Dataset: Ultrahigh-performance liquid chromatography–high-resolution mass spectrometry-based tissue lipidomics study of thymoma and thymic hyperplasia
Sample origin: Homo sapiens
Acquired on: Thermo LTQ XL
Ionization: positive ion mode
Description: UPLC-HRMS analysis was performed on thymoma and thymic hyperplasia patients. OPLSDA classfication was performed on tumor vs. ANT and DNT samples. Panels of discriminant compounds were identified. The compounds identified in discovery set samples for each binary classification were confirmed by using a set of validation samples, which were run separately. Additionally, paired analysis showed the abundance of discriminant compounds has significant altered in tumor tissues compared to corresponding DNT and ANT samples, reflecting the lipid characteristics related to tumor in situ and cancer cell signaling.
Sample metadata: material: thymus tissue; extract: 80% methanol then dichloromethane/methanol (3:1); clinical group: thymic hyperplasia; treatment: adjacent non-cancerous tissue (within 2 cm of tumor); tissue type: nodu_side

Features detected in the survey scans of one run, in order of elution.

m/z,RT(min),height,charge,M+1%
160.133,6.54,2.0e3,-,-
127.086,6.54,1.7e3,-,-
301.126,6.54,1.6e3,-,-
768.690,6.54,1.6e3,-,-
200.089,6.56,5.3e3,-,-
338.324,6.56,3.9e3,-,-
800.351,6.56,3.0e3,-,-
132.113,6.56,2.2e3,-,-
137.107,6.56,2.0e3,-,-
370.295,6.56,2.0e3,-,-
432.279,6.56,1.8e3,-,-
258.170,6.56,1.6e3,-,-
792.879,6.56,1.5e3,-,-
384.305,6.56,1.5e3,-,-
385.342,6.58,3.5e3,-,-
158.118,6.58,2.9e3,-,-
338.318,6.58,2.4e3,-,-
132.065,6.58,1.7e3,-,-
357.355,6.58,1.6e3,-,-
339.324,6.60,1.7e3,-,-
200.087,6.61,4.7e3,-,-
429.327,6.61,2.6e3,-,-
198.223,6.63,6.3e3,-,-
965.998,6.63,2.3e3,-,-
428.384,6.63,2.1e3,-,-
373.342,6.63,1.7e3,-,-
504.382,6.63,1.7e3,-,-
224.957,6.63,1.4e3,-,-
460.271,6.65,4.3e3,-,-
391.274,6.65,2.0e3,-,-
399.395,6.65,1.4e3,-,-
296.259,6.65,1.4e3,-,-
213.005,6.67,2.9e3,-,-
151.096,6.67,2.7e3,-,-
336.312,6.67,1.5e3,-,-
102.133,6.69,2.8e3,-,-
384.401,6.69,2.1e3,-,-
429.438,6.69,1.8e3,-,-
136.062,6.71,2.4e3,-,-
185.173,6.71,1.6e3,-,-
114.055,6.71,1.6e3,-,-
458.402,6.72,2.3e3,-,-
144.982,6.72,2.1e3,-,-
114.110,6.72,1.9e3,-,-
618.242,6.72,1.9e3,-,-
298.347,6.72,1.9e3,-,-
476.306,6.72,1.7e3,-,-
177.031,6.72,1.6e3,-,-
198.138,6.72,1.5e3,-,-
461.271,6.72,1.5e3,-,-
237.097,6.72,1.5e3,-,-
144.102,6.74,5.0e3,-,-
385.341,6.74,4.2e3,-,-
146.081,6.74,2.2e3,-,-
319.304,6.74,2.0e3,-,-
172.076,6.74,1.6e3,-,-
758.570,6.74,1.5e3,-,-
339.338,6.74,1.4e3,-,-
225.197,6.76,2.0e3,-,-
432.415,6.76,1.7e3,-,-
429.373,6.78,3.3e3,-,-
385.339,6.78,2.7e3,-,-
190.106,6.78,2.4e3,-,-
522.596,6.78,2.2e3,-,-
197.129,6.78,1.8e3,-,-
145.108,6.78,1.7e3,-,-
326.269,6.78,1.4e3,-,-
151.061,6.80,2.7e3,-,-
121.124,6.80,1.6e3,-,-
156.150,6.81,4.0e3,-,-
102.134,6.81,2.1e3,-,-
338.316,6.81,1.7e3,-,-
328.285,6.81,1.6e3,-,-
429.433,6.83,3.2e3,-,-
160.181,6.83,1.8e3,-,-
338.326,6.85,3.2e3,-,-
384.319,6.85,2.3e3,-,-
352.321,6.85,2.1e3,-,-
301.126,6.85,2.0e3,-,-
495.568,6.85,1.8e3,-,-
237.088,6.85,1.8e3,-,-
487.039,6.85,1.8e3,-,-
330.929,6.85,1.5e3,-,-
156.138,6.87,2.4e3,-,-
384.401,6.87,1.9e3,-,-
272.259,6.87,1.7e3,-,-
220.935,6.87,1.7e3,-,-
570.421,6.87,1.6e3,-,-
294.207,6.87,1.5e3,-,-
338.335,6.89,3.0e3,-,-
455.420,6.89,2.4e3,-,-
136.062,6.89,2.4e3,-,-
270.316,6.89,1.6e3,-,-
142.050,6.91,2.1e3,-,-
326.378,6.91,2.1e3,-,-
137.071,6.91,1.8e3,-,-
133.079,6.91,1.5e3,-,-
800.342,6.92,2.4e3,-,-
128.107,6.92,2.2e3,-,-
444.398,6.92,2.0e3,-,-
